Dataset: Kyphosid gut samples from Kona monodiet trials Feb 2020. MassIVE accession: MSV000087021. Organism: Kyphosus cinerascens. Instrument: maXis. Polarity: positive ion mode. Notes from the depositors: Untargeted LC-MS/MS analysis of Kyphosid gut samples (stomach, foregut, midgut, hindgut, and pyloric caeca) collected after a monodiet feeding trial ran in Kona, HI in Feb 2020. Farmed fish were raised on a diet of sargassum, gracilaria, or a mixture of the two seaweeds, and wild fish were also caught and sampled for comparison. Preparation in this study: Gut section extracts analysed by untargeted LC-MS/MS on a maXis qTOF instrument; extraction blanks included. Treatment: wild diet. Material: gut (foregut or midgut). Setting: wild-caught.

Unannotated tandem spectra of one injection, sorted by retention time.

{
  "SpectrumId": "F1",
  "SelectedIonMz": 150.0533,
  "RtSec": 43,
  "Mz": [82.005, 84.001, 86.984, 87.986, 88.981, 91.044, 96.981, 98.968, 100.016, 104.995, 105.995, 110.001, 110.969, 111.999, 118.028, 123.006, 128.013, 131.015, 133.977, 141.022, 142.979, 146.025],
  "abundance": [21, 8, 100, 11, 18, 9, 13, 11, 24, 64, 8, 66, 11, 11, 18, 30, 93, 7, 16, 8, 7, 18]
}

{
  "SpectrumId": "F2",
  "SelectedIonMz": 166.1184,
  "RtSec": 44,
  "Mz": [77.029, 84.950, 85.955, 91.045, 92.053, 93.061, 95.041, 102.041, 102.963, 103.046, 104.051, 105.034, 107.040, 118.021, 119.042, 120.047, 120.073, 120.974, 121.058, 122.060, 148.069, 149.080],
  "abundance": [4, 100, 3, 17, 3, 10, 6, 4, 11, 33, 4, 4, 3, 3, 4, 5, 4, 4, 48, 2, 3, 3]
}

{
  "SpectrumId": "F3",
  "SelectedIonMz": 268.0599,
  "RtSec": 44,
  "Mz": [84.950, 136.057, 137.040, 143.041, 144.044, 155.963, 156.960, 162.989, 163.991, 164.986, 173.974, 174.970, 184.955, 188.103, 190.985, 191.986, 192.985, 201.971, 202.966, 218.980, 219.982, 220.977],
  "abundance": [12, 15, 9, 100, 9, 6, 7, 10, 9, 9, 6, 6, 5, 9, 13, 12, 10, 7, 8, 10, 19, 20]
}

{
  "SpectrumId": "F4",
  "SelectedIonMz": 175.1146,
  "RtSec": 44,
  "Mz": [82.004, 84.950, 86.981, 91.047, 92.053, 100.016, 103.047, 104.994, 108.035, 111.039, 114.048, 116.023, 118.032, 119.041, 120.049, 121.058, 130.091, 132.896, 134.055, 161.041, 165.109, 167.015],
  "abundance": [19, 67, 19, 56, 44, 23, 51, 25, 31, 54, 61, 23, 24, 41, 100, 25, 27, 19, 26, 24, 22, 19]
}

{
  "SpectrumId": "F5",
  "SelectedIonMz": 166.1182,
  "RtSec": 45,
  "Mz": [77.028, 81.024, 84.950, 91.045, 93.061, 95.040, 100.999, 102.962, 103.047, 104.051, 116.022, 117.035, 118.032, 119.012, 121.058, 122.062, 133.976, 134.990, 137.024, 142.980, 148.070, 149.077],
  "abundance": [2, 3, 100, 10, 11, 4, 2, 8, 20, 2, 2, 2, 2, 4, 27, 4, 2, 2, 2, 2, 2, 3]
}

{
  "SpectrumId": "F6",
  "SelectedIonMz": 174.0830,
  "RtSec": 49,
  "Mz": [84.950, 86.051, 86.984, 88.981, 96.037, 100.015, 102.962, 106.993, 113.001, 114.047, 116.062, 118.030, 119.887, 121.027, 130.091, 130.926, 131.012, 132.897, 142.981, 146.990, 149.024, 160.908],
  "abundance": [100, 5, 8, 7, 6, 7, 10, 6, 10, 49, 6, 8, 5, 6, 6, 7, 13, 7, 8, 6, 6, 5]
}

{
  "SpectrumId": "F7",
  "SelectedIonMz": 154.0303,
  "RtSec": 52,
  "Mz": [81.039, 82.005, 83.004, 87.983, 88.981, 96.987, 103.017, 110.027, 110.967, 113.000, 128.018, 128.979, 130.010, 131.011, 135.024, 136.025, 146.991, 149.022, 150.967, 152.051],
  "abundance": [6, 8, 6, 5, 8, 5, 6, 31, 21, 10, 8, 19, 10, 14, 100, 12, 10, 9, 9, 23]
}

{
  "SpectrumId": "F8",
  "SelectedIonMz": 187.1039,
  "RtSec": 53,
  "Mz": [82.055, 84.071, 84.950, 98.088, 98.967, 100.999, 102.000, 113.037, 116.063, 116.979, 119.011, 120.014, 121.008, 121.058, 126.085, 128.064, 131.050, 137.043, 140.980, 149.059, 149.078, 152.064],
  "abundance": [8, 16, 12, 14, 32, 7, 6, 6, 100, 9, 12, 6, 7, 6, 6, 7, 7, 14, 7, 6, 7, 7]
}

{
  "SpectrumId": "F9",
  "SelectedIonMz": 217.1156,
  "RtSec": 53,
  "Mz": [84.071, 84.950, 98.087, 98.968, 100.983, 113.000, 114.047, 115.016, 116.063, 126.999, 127.031, 128.979, 130.117, 131.013, 143.013, 145.030, 149.079, 150.084, 161.026, 163.040, 164.104, 165.105],
  "abundance": [9, 8, 6, 4, 7, 4, 4, 4, 100, 6, 4, 5, 4, 5, 8, 6, 4, 5, 10, 6, 16, 4]
}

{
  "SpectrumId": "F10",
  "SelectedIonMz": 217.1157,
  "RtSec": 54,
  "Mz": [84.035, 84.072, 84.950, 86.088, 98.089, 98.966, 113.000, 114.047, 116.064, 119.011, 127.031, 128.978, 129.097, 130.082, 131.009, 132.952, 142.949, 145.012, 150.964, 163.040, 164.103, 182.114],
  "abundance": [4, 5, 9, 7, 5, 7, 4, 3, 100, 3, 8, 3, 4, 4, 3, 7, 3, 5, 7, 3, 10, 4]
}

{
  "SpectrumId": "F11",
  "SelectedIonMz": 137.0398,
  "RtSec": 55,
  "Mz": [77.030, 79.046, 82.031, 91.045, 92.015, 92.050, 94.031, 107.042, 110.028, 110.065, 117.050, 118.058, 119.028, 120.012, 120.031, 137.040],
  "abundance": [7, 5, 6, 100, 16, 15, 10, 57, 60, 4, 6, 8, 49, 6, 8, 78]
}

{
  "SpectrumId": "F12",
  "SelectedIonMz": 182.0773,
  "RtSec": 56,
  "Mz": [77.028, 91.045, 92.049, 95.041, 96.043, 103.046, 107.041, 109.057, 117.050, 118.058, 119.042, 120.046, 120.073, 121.082, 123.037, 124.041, 136.070, 137.073, 147.039, 165.050, 168.988, 180.098],
  "abundance": [4, 100, 7, 42, 3, 3, 18, 3, 2, 6, 56, 4, 2, 8, 41, 2, 51, 3, 6, 1, 1, 2]
}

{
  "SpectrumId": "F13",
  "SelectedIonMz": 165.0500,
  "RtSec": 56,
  "Mz": [77.029, 84.950, 91.045, 93.061, 94.033, 95.041, 96.044, 101.000, 103.046, 105.036, 107.042, 108.036, 119.012, 119.042, 120.047, 121.058, 123.037, 123.060, 137.022, 147.038, 153.007, 162.073],
  "abundance": [26, 28, 43, 7, 7, 100, 5, 15, 12, 13, 10, 7, 17, 40, 13, 18, 35, 13, 13, 5, 6, 5]
}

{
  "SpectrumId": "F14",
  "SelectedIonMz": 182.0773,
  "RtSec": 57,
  "Mz": [77.029, 91.045, 92.049, 95.041, 96.044, 103.047, 105.037, 107.041, 109.057, 117.050, 118.058, 119.042, 120.046, 120.074, 121.082, 123.037, 124.040, 136.070, 137.072, 147.038, 165.050, 180.097],
  "abundance": [6, 100, 7, 40, 2, 3, 2, 18, 4, 2, 5, 52, 5, 2, 10, 37, 2, 48, 4, 5, 2, 4]
}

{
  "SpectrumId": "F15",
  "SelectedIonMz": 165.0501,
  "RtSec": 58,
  "Mz": [77.029, 84.951, 91.046, 93.060, 94.035, 95.041, 96.045, 100.998, 103.045, 105.035, 107.042, 109.056, 119.013, 119.042, 120.049, 121.058, 122.063, 123.038, 123.060, 124.983, 134.998, 153.009],
  "abundance": [19, 19, 43, 7, 7, 100, 9, 6, 12, 6, 9, 4, 5, 28, 6, 15, 4, 28, 8, 4, 4, 3]
}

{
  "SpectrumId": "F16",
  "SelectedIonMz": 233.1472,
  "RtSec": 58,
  "Mz": [82.055, 84.036, 84.071, 86.087, 91.043, 103.046, 110.016, 112.999, 121.057, 122.060, 124.984, 126.084, 127.001, 127.079, 142.079, 145.029, 152.063, 155.014, 161.007, 191.035, 196.971, 214.985],
  "abundance": [8, 11, 14, 44, 9, 18, 11, 8, 100, 22, 9, 14, 16, 15, 11, 14, 11, 10, 14, 13, 9, 12]
}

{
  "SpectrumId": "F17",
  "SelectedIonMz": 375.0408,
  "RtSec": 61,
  "Mz": [121.058, 122.062, 145.028, 166.118, 167.120, 173.025, 191.037, 199.005, 201.019, 217.016, 235.027, 246.077, 247.079, 285.044, 303.053, 311.023, 329.033, 331.049, 339.017, 357.029, 358.032, 375.039],
  "abundance": [56, 3, 3, 100, 7, 3, 6, 5, 4, 11, 8, 82, 6, 3, 3, 3, 6, 3, 5, 13, 5, 3]
}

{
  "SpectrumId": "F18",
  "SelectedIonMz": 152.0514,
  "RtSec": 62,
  "Mz": [80.015, 82.003, 82.030, 86.984, 88.984, 93.061, 103.047, 104.995, 106.994, 109.042, 110.028, 111.031, 120.027, 121.058, 128.013, 128.036, 134.039, 135.025, 136.027, 152.051],
  "abundance": [7, 7, 6, 23, 6, 7, 12, 8, 5, 5, 28, 6, 5, 7, 20, 5, 11, 100, 7, 41]
}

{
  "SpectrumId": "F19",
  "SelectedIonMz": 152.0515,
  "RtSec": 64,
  "Mz": [80.013, 82.004, 82.031, 86.984, 88.981, 91.046, 92.999, 100.017, 103.048, 104.996, 107.028, 110.001, 110.027, 111.031, 121.058, 128.014, 128.039, 134.040, 135.024, 136.028, 152.052],
  "abundance": [3, 4, 4, 4, 4, 10, 4, 4, 11, 9, 3, 5, 30, 3, 10, 7, 4, 5, 100, 9, 19]
}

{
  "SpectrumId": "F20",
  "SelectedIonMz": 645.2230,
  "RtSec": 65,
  "Mz": [85.019, 91.030, 97.020, 103.031, 109.021, 127.032, 128.036, 145.044, 146.047, 152.052, 163.055, 166.119, 173.039, 223.059, 229.068, 241.069, 253.069, 271.080, 289.091, 307.102, 308.103, 385.112],
  "abundance": [3, 1, 15, 2, 3, 49, 3, 100, 9, 2, 13, 2, 2, 2, 5, 10, 11, 8, 7, 16, 2, 2]
}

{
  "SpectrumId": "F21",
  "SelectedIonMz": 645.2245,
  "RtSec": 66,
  "Mz": [85.019, 91.030, 97.020, 99.036, 109.021, 127.032, 128.035, 139.034, 145.044, 146.048, 152.053, 163.055, 169.045, 173.042, 229.068, 241.068, 253.069, 271.078, 289.091, 307.102, 308.105, 622.028],
  "abundance": [4, 2, 14, 1, 3, 43, 3, 1, 100, 6, 2, 14, 1, 2, 4, 9, 10, 9, 5, 11, 2, 2]
}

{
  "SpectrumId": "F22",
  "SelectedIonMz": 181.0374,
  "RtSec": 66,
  "Mz": [89.005, 97.961, 98.012, 103.046, 106.058, 107.018, 108.035, 113.956, 115.015, 116.024, 118.033, 120.049, 120.075, 121.058, 121.082, 122.085, 125.030, 132.989, 136.945, 151.003, 166.118, 169.015],
  "abundance": [5, 19, 9, 27, 14, 20, 5, 6, 12, 51, 6, 8, 16, 18, 100, 12, 23, 5, 7, 8, 6, 9]
}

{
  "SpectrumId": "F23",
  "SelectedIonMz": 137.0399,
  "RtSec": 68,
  "Mz": [82.031, 91.045, 92.016, 94.031, 103.046, 109.042, 110.027, 119.028, 120.028, 137.040],
  "abundance": [7, 8, 17, 14, 4, 5, 28, 100, 3, 48]
}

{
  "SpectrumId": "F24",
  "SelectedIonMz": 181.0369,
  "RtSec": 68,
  "Mz": [84.072, 86.087, 97.960, 98.012, 103.046, 106.057, 107.018, 113.957, 115.015, 116.024, 118.033, 119.042, 120.050, 121.058, 121.082, 122.060, 124.022, 125.029, 132.989, 151.003, 169.014, 177.018],
  "abundance": [8, 8, 30, 14, 30, 6, 41, 17, 22, 100, 7, 11, 8, 54, 82, 8, 7, 36, 14, 19, 8, 9]
}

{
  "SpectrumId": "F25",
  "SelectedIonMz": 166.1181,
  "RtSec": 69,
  "Mz": [77.029, 81.023, 84.950, 91.046, 92.050, 93.061, 95.041, 102.040, 102.961, 103.047, 104.049, 105.036, 107.041, 110.028, 116.023, 119.027, 120.050, 121.058, 122.062, 142.996, 151.002, 157.026],
  "abundance": [11, 2, 14, 33, 4, 17, 6, 2, 4, 56, 5, 4, 5, 2, 4, 2, 6, 100, 5, 1, 2, 2]
}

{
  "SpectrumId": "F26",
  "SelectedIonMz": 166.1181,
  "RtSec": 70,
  "Mz": [77.029, 84.950, 91.045, 92.049, 93.061, 94.064, 95.041, 100.016, 102.038, 103.046, 104.049, 105.037, 106.040, 107.043, 115.014, 116.024, 119.040, 120.048, 121.058, 122.061, 125.030, 137.041],
  "abundance": [11, 18, 33, 4, 15, 3, 13, 2, 2, 61, 5, 7, 2, 4, 2, 5, 2, 3, 100, 6, 2, 2]
}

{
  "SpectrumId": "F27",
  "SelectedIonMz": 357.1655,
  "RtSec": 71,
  "Mz": [130.080, 139.093, 156.098, 164.102, 166.120, 205.020, 207.048, 210.108, 211.107, 223.029, 223.141, 225.057, 225.134, 226.133, 239.138, 242.100, 253.155, 254.161, 255.165, 268.118, 298.150, 357.165],
  "abundance": [4, 3, 9, 4, 4, 3, 8, 3, 11, 3, 8, 5, 6, 5, 20, 3, 5, 35, 3, 3, 3, 100]
}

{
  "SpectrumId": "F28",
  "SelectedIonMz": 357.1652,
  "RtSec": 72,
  "Mz": [130.081, 139.095, 156.098, 166.116, 189.036, 192.098, 195.107, 198.108, 207.047, 211.106, 223.142, 225.060, 225.132, 226.127, 239.137, 253.154, 254.161, 255.164, 267.134, 268.117, 298.153, 357.164],
  "abundance": [4, 4, 6, 4, 3, 4, 3, 4, 7, 16, 8, 6, 12, 10, 23, 7, 51, 7, 3, 4, 6, 100]
}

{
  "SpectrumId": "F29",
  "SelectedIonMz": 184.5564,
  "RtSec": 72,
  "Mz": [84.950, 89.005, 91.046, 97.960, 98.012, 103.046, 107.018, 108.035, 111.038, 113.956, 115.016, 116.023, 120.048, 121.058, 125.029, 132.991, 133.068, 151.002, 161.041, 166.118, 169.011, 179.050],
  "abundance": [8, 9, 10, 10, 9, 27, 30, 8, 15, 8, 15, 100, 22, 17, 30, 9, 7, 10, 9, 7, 8, 9]
}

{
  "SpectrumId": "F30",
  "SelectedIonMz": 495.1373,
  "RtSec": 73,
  "Mz": [121.058, 122.061, 136.055, 143.042, 166.118, 167.122, 182.029, 188.101, 191.034, 198.045, 245.048, 245.113, 246.077, 247.079, 252.107, 254.053, 268.060, 270.067, 326.074, 345.048, 363.060, 398.099],
  "abundance": [17, 10, 37, 14, 100, 23, 16, 8, 17, 16, 17, 9, 81, 22, 28, 48, 11, 58, 49, 12, 26, 15]
}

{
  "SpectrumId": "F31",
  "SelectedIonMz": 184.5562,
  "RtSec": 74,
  "Mz": [82.004, 91.044, 92.054, 97.962, 98.012, 103.046, 107.018, 111.038, 113.956, 115.015, 116.023, 118.030, 119.042, 120.049, 121.058, 125.029, 132.989, 133.067, 151.000, 166.118, 169.012, 179.051],
  "abundance": [6, 9, 9, 8, 15, 22, 29, 14, 7, 9, 100, 6, 9, 28, 20, 30, 12, 6, 12, 10, 13, 9]
}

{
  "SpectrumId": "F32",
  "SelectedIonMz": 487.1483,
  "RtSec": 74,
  "Mz": [97.019, 121.058, 127.033, 145.045, 166.117, 174.040, 185.026, 190.055, 203.037, 227.037, 237.058, 246.071, 262.075, 271.064, 277.075, 318.085, 319.090, 329.070, 347.082, 348.083, 379.106, 390.106],
  "abundance": [9, 21, 20, 11, 100, 27, 12, 8, 8, 9, 9, 32, 13, 11, 12, 17, 8, 19, 26, 13, 11, 9]
}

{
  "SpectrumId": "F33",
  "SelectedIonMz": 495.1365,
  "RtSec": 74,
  "Mz": [121.058, 136.056, 143.039, 166.118, 167.121, 182.031, 191.036, 198.044, 219.014, 245.049, 246.077, 247.081, 248.077, 252.108, 254.051, 268.061, 270.066, 326.075, 345.048, 363.060, 398.096, 495.134],
  "abundance": [22, 26, 10, 100, 22, 15, 13, 23, 8, 10, 62, 12, 9, 14, 46, 8, 64, 43, 15, 35, 24, 9]
}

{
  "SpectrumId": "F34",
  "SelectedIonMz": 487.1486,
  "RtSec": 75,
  "Mz": [97.020, 121.057, 127.033, 145.044, 165.037, 166.118, 174.040, 190.053, 203.036, 237.058, 245.050, 246.075, 262.076, 271.064, 277.077, 289.075, 318.083, 329.073, 347.082, 348.081, 349.080, 379.107],
  "abundance": [9, 18, 16, 10, 14, 100, 24, 7, 11, 9, 10, 38, 16, 13, 9, 10, 17, 18, 26, 8, 8, 13]
}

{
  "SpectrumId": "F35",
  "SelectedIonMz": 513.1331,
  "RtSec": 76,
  "Mz": [121.058, 141.049, 143.041, 144.046, 152.051, 161.053, 166.118, 167.121, 168.121, 188.101, 189.104, 246.075, 268.059, 269.062, 270.059, 286.067, 513.127],
  "abundance": [5, 2, 49, 4, 2, 2, 24, 3, 1, 73, 9, 5, 100, 10, 5, 2, 2]
}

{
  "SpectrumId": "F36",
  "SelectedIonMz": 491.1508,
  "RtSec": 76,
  "Mz": [121.058, 127.031, 145.044, 166.118, 167.121, 174.040, 175.042, 182.030, 191.033, 198.043, 218.041, 245.046, 246.077, 247.080, 248.073, 254.054, 270.067, 326.076, 345.055, 349.081, 363.059, 398.098],
  "abundance": [17, 5, 2, 100, 12, 1, 2, 3, 4, 5, 2, 1, 47, 5, 2, 11, 9, 8, 2, 2, 6, 4]
}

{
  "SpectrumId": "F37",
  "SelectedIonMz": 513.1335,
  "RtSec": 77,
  "Mz": [121.059, 129.099, 143.041, 144.044, 152.053, 161.053, 166.118, 167.121, 188.101, 189.104, 246.079, 248.075, 268.060, 269.063, 270.057, 302.040, 513.133],
  "abundance": [5, 1, 71, 5, 2, 3, 22, 2, 93, 9, 7, 2, 100, 10, 6, 1, 2]
}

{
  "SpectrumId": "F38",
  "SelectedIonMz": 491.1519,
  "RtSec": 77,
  "Mz": [97.018, 121.059, 127.033, 161.023, 166.118, 167.121, 182.031, 198.045, 233.048, 245.046, 246.076, 247.081, 248.070, 251.041, 254.052, 263.062, 270.067, 326.076, 345.049, 348.081, 349.081, 363.058],
  "abundance": [2, 16, 4, 3, 100, 11, 5, 5, 2, 4, 45, 4, 2, 3, 11, 3, 17, 8, 2, 2, 2, 7]
}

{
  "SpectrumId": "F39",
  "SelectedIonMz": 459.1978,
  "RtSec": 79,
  "Mz": [121.057, 166.117, 169.089, 198.075, 200.139, 230.094, 231.092, 241.079, 245.107, 246.078, 255.136, 268.054, 271.124, 297.110, 343.145, 357.136, 371.154, 385.160, 400.185, 444.173, 459.198],
  "abundance": [6, 27, 3, 3, 3, 3, 4, 8, 3, 19, 3, 3, 6, 4, 3, 3, 3, 5, 5, 6, 100]
}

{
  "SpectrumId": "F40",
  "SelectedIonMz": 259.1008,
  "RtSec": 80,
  "Mz": [121.058, 123.020, 127.045, 137.053, 141.034, 143.033, 150.055, 151.031, 157.011, 159.045, 160.049, 161.043, 166.118, 167.050, 175.024, 177.056, 178.058, 179.054, 185.061, 203.074, 241.089, 259.100],
  "abundance": [18, 10, 8, 12, 39, 6, 13, 7, 8, 73, 10, 9, 8, 8, 8, 100, 17, 12, 14, 19, 15, 10]
}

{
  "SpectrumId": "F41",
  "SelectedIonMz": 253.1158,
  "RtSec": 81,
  "Mz": [97.960, 103.047, 110.065, 113.956, 119.028, 120.074, 121.058, 122.061, 123.037, 136.066, 137.040, 138.044, 141.034, 154.973, 159.045, 161.040, 165.052, 166.118, 167.123, 172.983, 177.056, 195.109],
  "abundance": [2, 2, 2, 2, 4, 12, 10, 2, 2, 8, 100, 5, 2, 2, 3, 2, 4, 10, 2, 2, 5, 4]
}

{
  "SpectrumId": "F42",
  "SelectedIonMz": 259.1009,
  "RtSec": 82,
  "Mz": [121.058, 123.021, 137.053, 141.035, 142.034, 143.032, 151.031, 157.014, 159.045, 160.047, 161.044, 166.118, 167.050, 175.022, 177.057, 178.058, 179.055, 185.061, 203.073, 223.080, 241.090, 259.100],
  "abundance": [13, 6, 6, 45, 10, 5, 8, 9, 76, 11, 11, 6, 9, 7, 100, 12, 12, 17, 24, 6, 9, 5]
}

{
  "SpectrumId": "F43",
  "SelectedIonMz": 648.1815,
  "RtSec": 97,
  "Mz": [127.032, 145.044, 182.031, 191.034, 198.044, 245.049, 254.053, 255.056, 270.065, 271.073, 326.075, 327.078, 342.091, 345.049, 363.061, 398.098, 405.069, 423.119, 479.122, 495.133, 576.158, 648.185],
  "abundance": [8, 15, 7, 8, 6, 7, 43, 7, 62, 9, 100, 9, 6, 6, 13, 45, 7, 28, 8, 8, 11, 16]
}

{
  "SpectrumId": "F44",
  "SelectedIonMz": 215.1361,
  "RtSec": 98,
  "Mz": [80.039, 81.061, 91.046, 93.061, 94.058, 95.077, 99.073, 105.063, 106.060, 107.065, 108.073, 109.058, 109.081, 112.033, 116.063, 122.090, 123.074, 123.092, 126.046, 150.085, 168.097, 169.102],
  "abundance": [36, 11, 11, 13, 7, 28, 6, 7, 5, 12, 26, 20, 15, 9, 99, 100, 8, 11, 7, 37, 66, 5]
}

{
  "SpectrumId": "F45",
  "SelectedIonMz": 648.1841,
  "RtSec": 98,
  "Mz": [127.031, 145.043, 182.031, 191.034, 198.042, 245.044, 254.053, 263.055, 270.066, 271.072, 326.075, 327.080, 363.060, 398.097, 399.098, 423.117, 424.109, 479.123, 539.131, 551.142, 576.173, 648.183],
  "abundance": [6, 12, 9, 7, 5, 6, 35, 5, 58, 5, 100, 18, 14, 39, 6, 21, 6, 7, 11, 8, 5, 18]
}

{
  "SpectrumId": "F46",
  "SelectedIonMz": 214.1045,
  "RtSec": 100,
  "Mz": [79.045, 80.040, 81.060, 91.045, 93.061, 94.057, 95.077, 105.062, 107.066, 108.073, 109.057, 109.081, 112.032, 116.063, 121.058, 122.090, 123.093, 126.048, 150.086, 154.080, 168.097, 214.105],
  "abundance": [6, 34, 14, 7, 17, 9, 26, 10, 12, 24, 16, 14, 11, 13, 6, 100, 9, 15, 29, 7, 55, 8]
}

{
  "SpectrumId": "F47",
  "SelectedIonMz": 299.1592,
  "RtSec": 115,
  "Mz": [107.043, 120.075, 122.088, 134.056, 150.087, 152.064, 163.080, 175.083, 176.932, 182.077, 183.114, 191.115, 193.097, 209.125, 211.105, 212.108, 239.136, 240.144, 241.148, 255.094, 299.160],
  "abundance": [2, 3, 4, 3, 3, 3, 2, 3, 2, 5, 2, 5, 4, 11, 100, 9, 7, 36, 5, 7, 27]
}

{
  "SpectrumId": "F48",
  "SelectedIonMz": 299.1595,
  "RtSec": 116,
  "Mz": [110.053, 113.075, 138.086, 164.068, 166.044, 166.068, 175.082, 182.079, 191.114, 192.094, 193.095, 205.132, 209.126, 211.105, 212.108, 225.121, 239.137, 240.144, 241.147, 255.095, 284.132, 299.159],
  "abundance": [1, 2, 1, 2, 1, 2, 3, 4, 4, 1, 2, 1, 3, 100, 10, 6, 4, 25, 3, 8, 3, 25]
}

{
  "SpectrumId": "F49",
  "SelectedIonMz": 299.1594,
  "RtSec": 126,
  "Mz": [138.050, 140.064, 150.088, 152.065, 163.085, 166.083, 175.082, 177.097, 182.077, 191.113, 193.094, 207.111, 209.125, 211.105, 212.109, 225.121, 239.137, 240.144, 241.147, 255.096, 284.135, 299.159],
  "abundance": [1, 1, 3, 2, 1, 2, 4, 1, 6, 4, 3, 2, 7, 100, 13, 7, 5, 30, 2, 8, 2, 26]
}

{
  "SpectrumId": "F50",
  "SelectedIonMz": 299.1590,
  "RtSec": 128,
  "Mz": [122.090, 150.085, 152.066, 162.085, 163.081, 175.083, 178.083, 182.078, 191.114, 193.094, 198.110, 207.111, 209.124, 211.105, 212.107, 225.120, 239.137, 240.145, 241.146, 255.095, 284.136, 299.158],
  "abundance": [2, 1, 2, 2, 2, 3, 2, 7, 4, 2, 2, 2, 4, 100, 10, 7, 5, 26, 3, 8, 2, 26]
}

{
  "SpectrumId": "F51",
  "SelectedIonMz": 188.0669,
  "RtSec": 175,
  "Mz": [91.045, 92.049, 103.046, 115.048, 116.051, 117.051, 118.058, 119.061, 127.047, 128.044, 140.046, 141.049, 142.060, 143.067, 144.074, 145.078, 146.054, 147.057, 155.057, 160.070, 170.056, 188.066],
  "abundance": [20, 2, 2, 34, 6, 16, 100, 8, 2, 2, 2, 2, 22, 67, 25, 3, 29, 2, 2, 1, 8, 2]
}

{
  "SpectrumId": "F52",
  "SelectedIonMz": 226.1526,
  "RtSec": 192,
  "Mz": [80.040, 86.087, 105.063, 106.058, 107.078, 108.074, 116.063, 116.958, 117.930, 120.074, 122.090, 148.107, 149.090, 150.051, 150.126, 166.118, 168.134, 178.994, 184.129, 186.145, 208.146, 226.151],
  "abundance": [2, 41, 2, 2, 3, 2, 100, 2, 2, 2, 2, 6, 2, 2, 2, 11, 7, 3, 4, 4, 2, 7]
}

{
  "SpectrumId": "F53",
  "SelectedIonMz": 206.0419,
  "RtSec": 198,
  "Mz": [104.041, 105.027, 120.076, 132.038, 133.042, 134.042, 160.035, 161.038, 178.046, 179.050, 188.034, 206.042],
  "abundance": [6, 2, 2, 100, 9, 1, 30, 5, 80, 10, 2, 2]
}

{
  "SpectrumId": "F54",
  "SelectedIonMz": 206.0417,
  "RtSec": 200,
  "Mz": [77.030, 103.048, 104.041, 105.025, 120.075, 132.038, 133.042, 160.034, 161.038, 178.046, 179.050, 188.031, 206.042],
  "abundance": [2, 1, 6, 2, 2, 100, 7, 38, 3, 90, 7, 2, 3]
}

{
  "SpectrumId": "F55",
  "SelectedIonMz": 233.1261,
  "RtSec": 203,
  "Mz": [102.047, 103.049, 115.047, 116.053, 117.061, 118.058, 119.061, 130.058, 132.073, 142.059, 143.067, 144.075, 145.079, 146.054, 147.058, 170.055, 171.061, 188.067, 189.066],
  "abundance": [52, 5, 5, 2, 4, 53, 5, 7, 2, 9, 21, 30, 4, 100, 6, 12, 2, 28, 2]
}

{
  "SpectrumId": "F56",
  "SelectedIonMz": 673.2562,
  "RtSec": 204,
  "Mz": [97.021, 99.036, 105.048, 109.021, 111.039, 127.032, 129.096, 141.049, 142.052, 143.065, 145.043, 151.034, 173.040, 177.073, 202.076, 241.065, 285.096, 321.115, 331.156, 444.210],
  "abundance": [6, 4, 7, 25, 6, 14, 4, 100, 6, 6, 21, 4, 10, 7, 4, 3, 16, 5, 3, 3]
}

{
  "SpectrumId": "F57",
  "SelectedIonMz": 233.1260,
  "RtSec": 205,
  "Mz": [86.086, 91.046, 102.047, 103.050, 115.047, 117.062, 118.058, 119.062, 130.058, 132.077, 142.059, 143.068, 144.039, 144.075, 145.077, 146.054, 147.058, 155.054, 170.055, 171.061, 188.067, 189.070],
  "abundance": [1, 2, 64, 2, 6, 6, 57, 6, 2, 1, 10, 17, 2, 29, 4, 100, 9, 2, 15, 2, 29, 2]
}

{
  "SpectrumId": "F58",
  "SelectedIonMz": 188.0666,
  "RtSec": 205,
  "Mz": [91.046, 115.047, 116.051, 117.051, 118.058, 119.061, 127.048, 128.048, 130.057, 132.075, 142.059, 143.067, 144.075, 146.055, 170.053],
  "abundance": [14, 37, 5, 13, 100, 7, 3, 3, 7, 5, 17, 55, 30, 28, 4]
}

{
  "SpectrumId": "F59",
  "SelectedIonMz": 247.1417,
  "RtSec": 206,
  "Mz": [84.071, 91.045, 115.046, 116.052, 117.064, 118.058, 119.061, 120.073, 130.081, 142.060, 143.067, 144.075, 145.079, 146.054, 147.058, 155.056, 170.056, 171.060, 188.067, 189.069],
  "abundance": [1, 2, 3, 1, 4, 43, 3, 1, 1, 9, 17, 31, 3, 100, 9, 2, 12, 1, 37, 2]
}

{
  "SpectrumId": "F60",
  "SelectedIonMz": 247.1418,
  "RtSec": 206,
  "Mz": [84.072, 86.087, 91.045, 110.064, 115.047, 117.062, 118.058, 119.060, 142.059, 143.067, 144.075, 145.078, 146.054, 147.058, 160.069, 170.055, 171.059, 188.067, 189.070],
  "abundance": [2, 2, 2, 2, 4, 3, 43, 3, 6, 13, 30, 3, 100, 10, 1, 12, 2, 34, 3]
}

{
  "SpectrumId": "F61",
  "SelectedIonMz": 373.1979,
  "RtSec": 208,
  "Mz": [84.035, 84.070, 86.087, 87.044, 102.045, 110.068, 116.062, 120.075, 128.100, 129.097, 130.044, 130.081, 136.070, 145.044, 155.077, 156.069, 194.112, 212.125, 229.151, 230.136, 231.141, 238.118],
  "abundance": [5, 5, 10, 5, 5, 4, 5, 6, 8, 9, 4, 4, 9, 6, 5, 5, 5, 10, 8, 100, 7, 5]
}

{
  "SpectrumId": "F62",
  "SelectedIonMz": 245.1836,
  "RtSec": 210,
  "Mz": [84.071, 86.087, 87.090, 91.045, 102.083, 115.047, 116.050, 117.062, 118.058, 130.058, 132.093, 141.098, 142.060, 143.067, 144.037, 144.075, 146.055, 147.058, 155.057, 170.055, 175.115, 188.068],
  "abundance": [3, 49, 3, 4, 4, 5, 3, 6, 57, 6, 3, 2, 9, 15, 3, 44, 100, 7, 3, 15, 4, 27]
}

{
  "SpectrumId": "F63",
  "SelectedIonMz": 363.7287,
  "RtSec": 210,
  "Mz": [84.071, 86.087, 120.073, 129.096, 130.081, 141.059, 141.097, 147.107, 150.087, 157.129, 169.092, 170.097, 185.124, 186.082, 195.072, 212.100, 224.101, 260.196, 266.113, 282.180, 283.138, 331.233],
  "abundance": [25, 100, 28, 26, 28, 12, 59, 24, 20, 26, 83, 17, 17, 51, 20, 43, 20, 20, 22, 19, 25, 21]
}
